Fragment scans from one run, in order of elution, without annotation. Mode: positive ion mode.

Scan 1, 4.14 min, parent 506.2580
strong (>30%): 407.302
medium (5-30%): 98.099 130.085 156.141 163.115 189.106 227.177 261.166 293.145 307.103 330.202 461.254 488.256

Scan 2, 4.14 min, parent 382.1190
strong (>30%): 346.126
medium (5-30%): 107.094 112.114 133.110 154.121 185.060 209.130 220.096 232.094 232.106 298.109 316.120 338.134 341.152 346.241 347.132 364.121 364.141 364.158 364.219 364.249 365.159

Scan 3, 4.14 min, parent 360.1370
strong (>30%): 153.090 154.050 210.113
medium (5-30%): 94.067 97.029 135.081 153.098 155.055 168.070 181.081 181.091 198.111 240.122 264.121 264.133
weak (<5%): 154.097 180.102 198.126 211.116 220.096 222.112 306.136

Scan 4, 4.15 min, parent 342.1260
strong (>30%): 154.050 210.114 264.124
medium (5-30%): 97.028 112.038 153.090 155.055 181.085 198.115 276.121
weak (<5%): 125.064 125.096 135.083 168.063 168.071 211.115 222.109 246.110 250.145 262.113 265.130 306.133

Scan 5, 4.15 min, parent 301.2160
strong (>30%): 100.114
medium (5-30%): 69.071 93.070 95.087 101.119 121.098 125.104 133.067 138.128 139.112 166.123 220.095 265.225
weak (<5%): 83.088 109.073 116.108 117.137 121.104 138.139 155.125 177.089 187.140

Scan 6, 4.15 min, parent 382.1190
strong (>30%): 232.095 346.126 346.138 364.140
medium (5-30%): 150.095 165.016 171.105 174.088 176.026 187.118 207.183 220.100 262.095 280.119 290.065 298.108 299.115 318.165 326.180 347.126 364.227 364.283

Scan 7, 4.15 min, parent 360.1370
strong (>30%): 153.091 154.050 198.114 210.113 264.124
medium (5-30%): 97.029 155.054 168.068 181.084 222.115 240.124 276.124
weak (<5%): 94.066 111.080 125.022 125.062 181.091 211.115 220.097 241.125 265.125 278.136

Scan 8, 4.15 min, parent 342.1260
strong (>30%): 153.091 154.050 210.113 264.123
medium (5-30%): 97.033 112.040 135.080 139.037 139.077 166.054 168.065 180.066 181.087 194.043 198.114 236.127 246.114 265.124 276.123
weak (<5%): 111.080 153.101 260.097

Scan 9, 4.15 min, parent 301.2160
strong (>30%): 100.113
medium (5-30%): 83.086 101.058 101.112 112.116 117.138 119.087 135.079 137.102 138.131 139.076 145.100 149.111 158.121 166.120 166.129 172.101 172.135 183.133 202.134 220.098 228.107

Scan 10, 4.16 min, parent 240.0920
strong (>30%): 91.055 97.030 111.080 125.021 135.085 153.094 222.009
medium (5-30%): 81.069 83.014 93.072 97.063 105.066 107.083 124.044 125.097 134.107 164.001 177.982 179.996 180.101 194.121 198.075

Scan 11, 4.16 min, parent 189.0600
strong (>30%): 91.055 105.072 107.050 115.053 128.062 129.068 129.075 131.051 132.058 145.067 174.070
medium (5-30%): 115.060 119.085 127.054 131.085 143.087 146.068 146.075 147.078 152.067 160.051 171.082

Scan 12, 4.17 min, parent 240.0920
strong (>30%): 91.057 97.026 107.088 111.082 125.030 125.107 135.081 153.091 222.011
medium (5-30%): 93.072 97.032 105.068 124.041 125.022 125.096 138.058 142.052 152.104 198.066 221.997 225.116 226.067

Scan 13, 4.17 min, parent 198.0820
strong (>30%): 79.005 82.039 83.013 97.028 100.046 125.018 125.025 125.058 128.065 142.052 182.104
medium (5-30%): 91.066 93.074 95.045 111.064 111.078 111.084 116.984 138.090 139.040 142.080 183.106

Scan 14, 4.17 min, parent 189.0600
strong (>30%): 105.071 115.051 128.062 129.068 129.078 131.053 133.070 141.069 146.074
medium (5-30%): 91.054 107.052 115.060 116.058 117.060 117.067 117.073 119.086 128.071 147.074 147.083 160.058 174.072

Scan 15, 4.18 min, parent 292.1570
strong (>30%): 112.113 191.131
medium (5-30%): 121.087 134.099 135.103 143.105 148.116 192.101 192.137 196.094 246.185 247.185 274.176 274.189
weak (<5%): 91.055 105.075 113.116 120.085 149.087 164.105 166.123 274.155

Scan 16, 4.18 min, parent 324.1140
strong (>30%): 154.048 154.056
medium (5-30%): 112.039 201.129 210.110 210.122 306.211
weak (<5%): 97.026 97.033 98.038 109.033 127.059 150.058 155.053 165.097 168.062 194.111 208.136 211.066 236.144 238.074 261.065

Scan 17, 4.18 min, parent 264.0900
strong (>30%): 79.054 96.048 118.070 122.094 124.076 125.063 140.033 148.077 149.098 152.120 153.090 153.099 161.087 163.076 164.113 182.116 186.128 208.134 246.149
medium (5-30%): 131.088 148.111 150.094

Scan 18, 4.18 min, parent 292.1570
strong (>30%): 112.111 112.119 191.130 246.187
medium (5-30%): 83.086 113.118 119.086 121.089 134.099 135.104 143.105 192.104 192.135 196.095 210.112 232.170 246.199 248.053 274.172
weak (<5%): 109.071 182.159 191.101

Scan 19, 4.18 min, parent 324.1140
strong (>30%): 154.050
medium (5-30%): 97.030 112.041 155.052 168.062 210.107 210.119
weak (<5%): 113.114 119.082 136.112 152.081 153.093 155.061 160.078 176.127 192.102 193.055 198.118 211.116 220.104 294.142 306.209

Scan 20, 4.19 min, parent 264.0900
strong (>30%): 91.052 107.084 111.079 122.094 135.078 136.076 138.053 147.046 150.093 152.033 153.092 162.091 165.076 179.083 182.127 186.093 186.133 190.053 194.049 208.137 247.179 247.191

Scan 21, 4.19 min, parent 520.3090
strong (>30%): 89.060 133.086
medium (5-30%): 177.111
weak (<5%): 87.046 90.066 134.088 177.123 221.139 503.309 520.308

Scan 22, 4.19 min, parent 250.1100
strong (>30%): 148.076 149.083
medium (5-30%): 79.061 105.070 107.074 108.081 121.089 134.098 150.090 160.116 204.141 204.177 232.168
weak (<5%): 91.051 93.069 109.073 119.083 121.106 136.079 150.102 202.127 204.169

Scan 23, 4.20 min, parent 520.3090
strong (>30%): 89.059 133.086
medium (5-30%): 177.114
weak (<5%): 131.070 134.088 175.099 221.136 503.303 503.320

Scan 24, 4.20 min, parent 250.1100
strong (>30%): 148.077 149.084
medium (5-30%): 107.073 107.087 108.081 117.072 119.083 121.066 121.089 121.099 145.102 146.096 160.109 171.105 174.093 204.142 204.178 222.181 232.170 232.181 233.186 235.110

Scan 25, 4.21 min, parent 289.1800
strong (>30%): 70.065 116.071
medium (5-30%): 93.068 95.089 113.071 115.085 121.099 134.096 200.119 208.170
weak (<5%): 69.071 93.075 98.065 112.115 119.088 139.116 147.104 187.114 192.107 216.068 246.162 289.180

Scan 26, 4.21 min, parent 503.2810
strong (>30%): 89.058 133.086
medium (5-30%): 87.046 89.065 90.064 134.087 177.111 503.283
weak (<5%): 73.034 87.039 166.094 175.095 202.053 215.114 228.110 268.191 323.195 334.164 388.204 416.084 460.241 486.188

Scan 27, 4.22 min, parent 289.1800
strong (>30%): 70.066 115.089 116.073
medium (5-30%): 119.083 121.098 128.058 146.097 159.079 162.094 170.076 174.126 175.086 183.116 186.094 208.173 254.164
weak (<5%): 94.066 139.114 143.087 199.117 232.177 245.114

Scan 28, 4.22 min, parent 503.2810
strong (>30%): 89.059 133.086
medium (5-30%): 87.045 177.113
weak (<5%): 72.081 90.063 116.107 131.069 131.076 134.089 134.096 174.147 175.114 221.139 236.108 310.063 343.326 416.093

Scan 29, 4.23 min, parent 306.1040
strong (>30%): 109.029 111.082 112.112 125.025 125.048 152.039 153.096 154.051
medium (5-30%): 78.034 82.074 97.069 124.039 125.079 125.099 134.099 135.081 152.077 162.092 176.073 192.034 198.115 204.066

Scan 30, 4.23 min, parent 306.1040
strong (>30%): 112.114 153.088 154.048
medium (5-30%): 79.054 91.055 109.027 110.028 111.082 112.039 125.046 125.054 125.095 138.058 153.097 165.096 180.071 190.051 218.113 224.127 260.134 265.113 288.247

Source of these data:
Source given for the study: cover crops
Preparation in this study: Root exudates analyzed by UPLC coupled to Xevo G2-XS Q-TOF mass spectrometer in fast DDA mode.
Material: root exudate
Project: CoverCrop RootExudates LCMS/MS DDA
Keywords: cover crops
